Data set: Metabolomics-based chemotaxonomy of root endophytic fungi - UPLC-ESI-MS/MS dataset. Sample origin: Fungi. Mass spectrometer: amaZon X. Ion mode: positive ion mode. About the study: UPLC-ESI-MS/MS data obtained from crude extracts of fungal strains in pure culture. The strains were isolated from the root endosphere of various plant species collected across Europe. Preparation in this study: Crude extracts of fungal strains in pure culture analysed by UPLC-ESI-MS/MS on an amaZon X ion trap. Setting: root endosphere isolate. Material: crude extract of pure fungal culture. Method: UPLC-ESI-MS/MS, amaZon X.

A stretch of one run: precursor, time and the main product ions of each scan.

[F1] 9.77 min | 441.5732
strong (>30%): 423.276
medium (5-30%): 424.266 283.145 383.241 405.261 395.279 384.252 425.287 406.216 278.197 269.177 285.179 422.163 313.245 377.227 397.260 284.160 265.156

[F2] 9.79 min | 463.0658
strong (>30%): 305.092 255.143
medium (5-30%): 306.105 304.116 256.127 419.274
weak (<5%): 307.090 443.197 444.242 445.226 308.133 425.227 319.108 420.254 446.310 257.136 340.277 399.088

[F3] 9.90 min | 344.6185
strong (>30%): 120.107 300.319 102.112
medium (5-30%): 301.314 282.312 268.288
weak (<5%): 298.344 245.068 103.091 291.869 118.115 326.805 121.051 298.111 330.835 247.147 284.247 335.117

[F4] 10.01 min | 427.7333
strong (>30%): 411.314 369.224 409.281 390.278
medium (5-30%): 269.173 408.201 229.191 370.282 391.235 308.225 410.257 306.193 307.172 283.118 267.117 285.136 191.107 135.161

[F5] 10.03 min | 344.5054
strong (>30%): 120.122 300.272 245.011 102.070
medium (5-30%): 301.328 325.163 328.164 333.701 326.090 313.116 282.328 327.220 299.148 264.110 240.274 291.179 232.147 121.047

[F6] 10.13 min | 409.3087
strong (>30%): 284.184 283.178 259.150 245.162 285.153
medium (5-30%): 339.196 351.222 391.246 325.185 267.145 271.211 187.115 297.135 321.210 246.124 201.076 253.198 260.188

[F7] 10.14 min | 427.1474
strong (>30%): 407.259 409.258 269.217 389.247 307.188 408.260
medium (5-30%): 390.267 369.317 319.186 301.106 270.149 265.167 347.272 410.392 305.195 391.248 285.135 283.077

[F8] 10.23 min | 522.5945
strong (>30%): 184.025 504.292
medium (5-30%): 505.297 506.357 185.002

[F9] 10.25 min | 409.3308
strong (>30%): 284.156 283.154 245.122 285.141 155.122 243.086 391.292 259.113
medium (5-30%): 351.231 267.139 260.146 189.063 257.094 325.243 295.121 241.097 281.096 321.218

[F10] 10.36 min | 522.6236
strong (>30%): 504.304 184.074
medium (5-30%): 505.341 506.311 503.352
weak (<5%): 185.077 475.991 350.926 433.145 481.167 503.895 395.159 444.090 396.051 476.338 502.396 382.073 432.146

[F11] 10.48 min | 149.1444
strong (>30%): 128.930 129.246
medium (5-30%): 146.865

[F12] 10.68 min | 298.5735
strong (>30%): 279.185 183.210 278.853
medium (5-30%): 230.932 256.178 225.959 243.116 280.227 268.334 263.054 267.834 197.146 282.208 245.179 182.147 121.063 128.083 273.801
